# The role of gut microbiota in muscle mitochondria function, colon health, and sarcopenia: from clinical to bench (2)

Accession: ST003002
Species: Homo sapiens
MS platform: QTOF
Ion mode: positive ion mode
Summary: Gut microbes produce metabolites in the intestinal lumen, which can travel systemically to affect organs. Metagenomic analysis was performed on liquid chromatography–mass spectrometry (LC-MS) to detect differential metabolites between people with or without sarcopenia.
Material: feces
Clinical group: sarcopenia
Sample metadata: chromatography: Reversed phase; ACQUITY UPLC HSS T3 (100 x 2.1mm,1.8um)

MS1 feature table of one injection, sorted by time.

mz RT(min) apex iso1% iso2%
481.032 0.77 6.1e2 - -
197.990 0.77 5.2e2 - -
252.015 0.77 3.1e2 - -
574.879 0.78 6.6e2 - -
414.896 0.79 8.3e2 - -
193.997 0.80 9.9e2 - -
140.995 0.80 9.8e2 - -
208.014 0.80 7.0e2 - -
268.231 0.80 6.9e2 - -
170.057 0.81 1.0e3 - -
107.126 0.81 7.7e2 - -
261.928 0.81 4.9e2 - -
84.911 0.81 3.5e2 - -
174.149 0.82 1.2e3 - -
187.113 0.82 7.3e2 - -
116.107 0.83 1.0e3 - -
333.058 0.83 9.8e2 - -
117.055 0.83 7.4e2 - -
266.054 0.83 5.9e2 - -
135.091 0.83 5.7e2 - -
381.079 0.83 5.1e2 - -
176.165 0.83 5.1e2 - -
201.159 0.83 3.6e2 - -
103.124 0.83 1.0e3 - -
148.060 0.83 9.1e2 - -
69.070 0.83 8.9e2 - -
231.134 0.83 8.4e2 - -
102.055 0.83 7.8e2 - -
72.045 0.83 7.1e2 - -
171.076 0.83 5.5e2 - -
138.055 0.83 4.9e2 - -
112.051 0.84 1.4e3 - -
149.107 0.84 1.1e3 - -
246.109 0.84 9.4e2 - -
159.150 0.84 7.6e2 - -
317.218 0.84 7.6e2 - -
176.130 0.84 7.2e2 - -
55.055 0.84 5.6e2 - -
231.170 0.84 4.5e2 - -
289.140 0.84 3.8e2 - -
204.134 0.85 1.2e3 - -
439.120 0.85 1.0e3 - -
112.087 0.85 6.0e2 - -
244.058 0.87 8.3e2 - -
274.069 0.88 1.1e3 - -
117.022 0.88 7.2e2 - -
317.039 0.88 6.0e2 - -
75.092 0.88 5.5e2 - -
75.982 0.88 4.6e2 - -
333.017 0.89 1.3e3 - -
416.978 0.89 1.2e3 - -
74.479 0.89 1.2e3 - -
256.964 0.89 1.2e3 - -
385.029 0.89 1.1e3 - -
274.967 0.89 9.8e2 - -
225.010 0.89 9.5e2 - -
322.989 0.89 9.0e2 - -
338.966 0.89 7.0e2 - -
278.953 0.89 6.9e2 - -
130.513 0.89 5.7e2 - -
102.970 0.89 5.4e2 - -
420.967 0.89 4.0e2 - -
307.015 0.89 3.7e2 - -
75.481 0.89 3.5e2 - -
294.929 0.89 2.8e2 - -
156.149 0.90 1.4e3 - -
83.493 0.90 1.3e3 - -
122.500 0.90 1.3e3 - -
89.108 0.90 1.2e3 - -
159.161 0.90 1.0e3 - -
122.002 0.90 9.6e2 - -
214.981 0.90 6.9e2 - -
147.985 0.90 5.9e2 - -
98.097 0.90 5.4e2 - -
200.175 0.90 5.2e2 - -
376.041 0.90 4.9e2 - -
84.959 0.90 3.5e2 - -
99.991 0.90 3.5e2 - -
336.974 0.90 3.1e2 - -
112.896 0.90 2.6e2 - -
180.981 0.91 1.1e3 - -
171.150 0.91 6.6e2 - -
262.980 0.91 5.3e2 - -
131.154 0.91 4.7e2 - -
371.939 0.91 2.9e2 - -
138.000 0.92 8.3e2 - -
73.975 0.92 7.2e2 - -
287.244 0.92 5.4e2 - -
137.504 0.92 4.9e2 - -
224.187 0.93 9.8e2 - -
292.995 0.93 3.9e2 - -
163.986 0.93 2.5e2 - -
136.049 0.93 1.3e3 - -
98.497 0.93 7.5e2 - -
152.022 0.93 7.2e2 - -
85.084 0.93 3.8e2 - -
185.140 0.93 2.9e2 - -
393.986 0.93 2.9e2 - -
272.975 0.93 2.8e2 - -
98.993 0.94 1.3e3 - -
351.976 0.94 1.2e3 24 -
246.181 0.94 5.6e2 - -
230.959 0.94 5.5e2 - -
74.071 0.94 3.9e2 - -
196.957 0.94 3.6e2 - -
216.978 0.94 3.6e2 - -
152.946 0.94 3.4e2 - -
213.123 0.95 5.9e2 - -
126.091 0.95 5.7e2 - -
116.082 0.95 4.3e2 - -
243.998 0.95 3.8e2 - -
194.961 0.96 9.3e2 - -
124.039 0.96 7.3e2 - -
145.107 0.96 4.9e2 - -
84.045 0.96 4.3e2 - -
308.973 0.96 3.8e2 - -
116.107 0.97 1.4e3 - -
190.143 0.97 1.4e3 - -
87.044 0.97 1.3e3 - -
179.964 0.97 1.1e3 - -
216.207 0.97 1.0e3 - -
51.477 0.97 7.7e2 - -
176.165 0.97 5.1e2 - -
157.097 0.97 5.0e2 - -
202.144 0.97 4.5e2 - -
148.060 0.97 3.7e2 - -
74.097 0.97 3.5e2 - -
121.011 0.97 3.3e2 - -
137.046 0.97 3.1e2 - -
259.974 0.97 2.9e2 - -
162.058 0.98 8.2e2 - -
223.022 0.98 5.7e2 - -
195.160 0.98 5.5e2 - -
335.991 0.98 4.9e2 - -
78.014 0.98 3.8e2 - -
85.051 0.98 3.8e2 - -
255.964 0.98 3.6e2 - -
227.138 0.98 3.0e2 - -
61.012 0.98 1.1e3 - -
150.077 0.98 1.0e3 - -
150.951 0.98 7.8e2 - -
125.071 0.98 6.9e2 - -
102.092 0.98 5.9e2 - -
88.088 0.98 5.9e2 - -
249.979 0.98 5.5e2 - -
134.920 0.98 3.3e2 - -
171.113 0.98 3.2e2 - -
189.124 0.98 3.0e2 - -
136.087 0.99 1.2e3 - -
209.964 0.99 1.1e3 - -
65.994 0.99 7.2e2 - -
83.060 0.99 6.4e2 - -
201.159 0.99 5.9e2 - -
98.470 0.99 4.9e2 - -
62.991 0.99 4.2e2 - -
62.019 0.99 4.2e2 - -
409.963 0.99 2.9e2 - -
144.048 1.00 1.2e3 - -
270.975 1.00 7.3e2 - -
367.953 1.00 4.5e2 - -
153.102 1.00 4.5e2 - -
72.938 1.00 2.9e2 - -
85.029 1.01 4.6e2 - -
183.113 1.02 4.6e2 - -
94.040 1.02 3.4e2 - -
243.102 1.03 9.0e2 - -
183.089 1.03 7.6e2 - -
175.144 1.04 9.2e2 - -
176.139 1.05 1.0e3 - -
171.149 1.05 6.3e2 - -
137.107 1.05 5.5e2 - -
99.092 1.06 9.2e2 - -
158.118 1.06 4.6e2 - -
266.197 1.07 1.1e3 - -
260.197 1.07 6.1e2 - -
227.138 1.07 5.3e2 - -
491.246 1.07 4.7e2 - -
189.159 1.07 4.3e2 - -
141.102 1.09 1.3e3 - -
185.128 1.10 6.7e2 - -
179.964 1.11 1.2e3 - -
87.044 1.11 5.3e2 - -
94.040 1.11 4.7e2 - -
166.134 1.11 3.0e2 - -
133.032 1.12 1.4e3 - -
203.140 1.12 1.2e3 - -
104.053 1.12 1.1e3 - -
185.165 1.12 1.1e3 - -
175.108 1.12 7.8e2 - -
113.108 1.12 7.4e2 - -
186.087 1.12 7.0e2 - -
157.134 1.12 6.7e2 - -
269.152 1.12 6.6e2 - -
200.128 1.12 4.4e2 - -
96.044 1.12 3.7e2 - -
423.146 1.12 3.4e2 - -
207.113 1.12 3.4e2 - -
231.145 1.12 1.3e3 - -
229.155 1.12 1.3e3 - -
273.144 1.12 1.1e3 - -
159.028 1.12 9.9e2 - -
212.139 1.12 9.5e2 - -
195.113 1.12 8.6e2 - -
164.073 1.12 7.9e2 - -
123.044 1.12 7.3e2 - -
95.024 1.12 7.3e2 - -
150.077 1.12 7.1e2 - -
152.057 1.12 6.7e2 - -
168.065 1.12 6.2e2 - -
190.143 1.12 6.2e2 - -
172.144 1.12 6.0e2 - -
126.066 1.12 5.7e2 - -
201.159 1.12 5.3e2 - -
88.039 1.12 5.0e2 - -
128.070 1.12 4.9e2 - -
244.129 1.12 4.9e2 - -
119.050 1.12 4.8e2 - -
102.055 1.12 4.6e2 - -
117.056 1.12 4.0e2 - -
386.239 1.12 3.7e2 - -
243.135 1.12 3.5e2 - -
200.103 1.13 8.2e2 - -
72.045 1.13 6.3e2 - -
204.087 1.13 6.1e2 - -
147.139 1.13 4.5e2 - -
148.060 1.13 4.3e2 - -
114.066 1.13 3.7e2 - -
218.139 1.13 3.2e2 - -
233.149 1.14 1.2e3 - -
120.011 1.14 1.0e3 - -
84.045 1.14 8.4e2 - -
258.181 1.14 7.1e2 - -
275.159 1.14 6.3e2 - -
130.050 1.14 6.0e2 - -
212.053 1.14 5.5e2 - -
175.144 1.14 5.0e2 - -
143.121 1.14 4.1e2 - -
241.155 1.14 3.9e2 - -
88.009 1.14 3.9e2 - -
91.055 1.14 3.3e2 - -
186.076 1.14 3.2e2 - -
113.034 1.15 1.0e3 - -
220.119 1.15 6.5e2 - -
186.123 1.15 4.5e2 - -
296.098 1.15 4.4e2 - -
288.198 1.15 4.1e2 - -
215.102 1.15 3.7e2 - -
251.009 1.15 3.1e2 - -
252.977 1.16 3.7e2 - -
229.118 1.16 3.5e2 - -
304.223 1.17 1.0e3 - -
247.129 1.17 7.1e2 - -
245.160 1.17 4.3e2 - -
100.076 1.17 9.3e2 - -
77.039 1.17 6.8e2 - -
140.069 1.17 5.9e2 - -
274.013 1.18 1.0e3 - -
259.049 1.18 9.9e2 - -
143.070 1.18 4.6e2 - -
181.016 1.18 4.2e2 - -
74.061 1.19 1.4e3 - -
203.175 1.19 9.4e2 - -
272.123 1.19 5.2e2 - -
76.076 1.19 3.5e2 - -
231.134 1.19 3.3e2 - -
166.123 1.19 2.7e2 - -
198.160 1.20 1.0e3 - -
305.055 1.20 4.4e2 - -
308.084 1.20 3.7e2 - -
230.113 1.21 6.2e2 - -
257.115 1.21 6.1e2 - -
158.082 1.21 4.5e2 - -
176.065 1.21 3.8e2 - -
151.123 1.21 2.6e2 - -
226.155 1.22 1.1e3 - -
210.149 1.22 6.1e2 - -
184.133 1.23 7.6e2 - -
314.005 1.23 3.5e2 - -
162.013 1.23 2.9e2 - -
261.144 1.24 1.3e3 - -
142.098 1.24 1.3e3 - -
283.057 1.24 7.5e2 - -
149.046 1.24 6.7e2 - -
221.026 1.24 6.0e2 - -
113.994 1.24 6.0e2 - -
113.108 1.24 6.0e2 - -
270.146 1.24 5.4e2 - -
186.054 1.24 5.4e2 - -
167.023 1.24 4.4e2 - -
163.122 1.24 3.0e2 - -
108.081 1.24 2.8e2 - -
141.989 1.25 4.0e2 - -
219.048 1.25 3.5e2 - -
133.032 1.26 8.4e2 - -
132.084 1.26 5.1e2 - -
203.092 1.26 4.8e2 - -
124.051 1.26 4.4e2 - -
234.994 1.26 3.6e2 - -
156.065 1.26 3.2e2 - -
195.113 1.26 2.7e2 - -
100.944 1.26 2.6e2 - -
196.098 1.27 1.2e3 - -
201.159 1.27 1.1e3 - -
156.980 1.27 8.4e2 - -
233.186 1.27 8.3e2 - -
240.086 1.27 4.2e2 - -
157.134 1.27 7.6e2 - -
218.103 1.27 4.4e2 - -
102.055 1.27 3.9e2 - -
253.154 1.27 3.4e2 - -
68.994 1.27 3.1e2 - -
251.074 1.28 8.7e2 - -
192.017 1.28 7.7e2 - -
267.057 1.28 7.6e2 - -
204.008 1.28 6.6e2 - -
82.015 1.28 4.1e2 - -
98.962 1.28 3.2e2 - -
427.229 1.28 2.7e2 - -
185.997 1.29 1.3e3 - -
173.067 1.29 1.0e3 - -
215.175 1.29 5.8e2 - -
73.065 1.29 4.8e2 - -
87.044 1.29 4.5e2 - -
246.018 1.29 3.4e2 - -
155.003 1.29 3.2e2 - -
291.070 1.29 2.9e2 - -
81.033 1.30 3.3e2 - -
184.108 1.31 1.2e3 - -
113.034 1.31 6.3e2 - -
257.977 1.31 4.1e2 - -
258.992 1.31 3.3e2 - -
173.165 1.32 1.3e3 - -
294.155 1.32 8.0e2 - -
173.078 1.32 6.4e2 - -
284.099 1.32 6.1e2 - -
231.083 1.32 5.5e2 - -
241.155 1.32 3.5e2 - -
212.092 1.32 1.2e3 - -
156.113 1.32 1.0e3 - -
244.202 1.32 6.5e2 - -
111.055 1.32 4.2e2 - -
191.022 1.32 3.3e2 - -
242.113 1.32 3.0e2 - -
190.107 1.33 1.4e3 - -
221.128 1.33 6.0e2 - -
234.085 1.33 4.4e2 - -
198.087 1.34 7.9e2 - -
196.103 1.34 7.2e2 - -
195.077 1.34 6.8e2 - -
127.123 1.34 6.4e2 - -
237.087 1.34 3.7e2 - -
107.049 1.34 3.0e2 - -
334.977 1.34 2.9e2 - -
111.984 1.34 2.4e2 - -
239.102 1.35 4.8e2 - -
189.124 1.35 3.4e2 - -
153.979 1.35 3.2e2 - -
142.953 1.35 3.1e2 - -
329.145 1.35 2.9e2 - -
331.949 1.35 2.7e2 - -
160.097 1.36 1.0e3 - -
182.080 1.36 5.7e2 - -
127.087 1.36 4.0e2 - -
227.149 1.37 7.0e2 - -
115.086 1.37 5.8e2 - -
98.060 1.37 4.2e2 - -
100.973 1.37 3.2e2 - -
91.015 1.37 4.3e2 - -
181.096 1.37 4.0e2 - -
141.065 1.38 1.0e3 - -
146.137 1.38 1.0e3 - -
200.128 1.38 5.4e2 - -
136.039 1.38 4.4e2 - -
112.050 1.38 3.9e2 - -
126.067 1.39 8.4e2 - -
229.118 1.39 6.2e2 - -
65.994 1.39 2.7e2 - -
123.055 1.40 1.0e3 - -
114.066 1.40 5.1e2 - -
294.217 1.40 3.9e2 - -
213.123 1.40 3.1e2 - -
272.125 1.41 4.4e2 - -
181.025 1.41 3.5e2 - -
310.085 1.41 3.2e2 - -
153.065 1.42 1.4e3 - -
267.097 1.42 6.4e2 - -
150.055 1.42 5.2e2 - -
227.930 1.42 3.1e2 - -
168.064 1.42 3.1e2 - -
118.086 1.42 4.3e2 - -
291.049 1.43 1.4e3 - -
397.218 1.43 1.4e3 - -
411.234 1.43 9.6e2 - -
201.171 1.43 8.0e2 - -
159.029 1.43 6.1e2 - -
253.093 1.43 5.8e2 - -
160.108 1.43 5.1e2 - -
119.035 1.43 4.9e2 - -
187.180 1.43 4.0e2 - -
210.075 1.44 1.4e3 - -
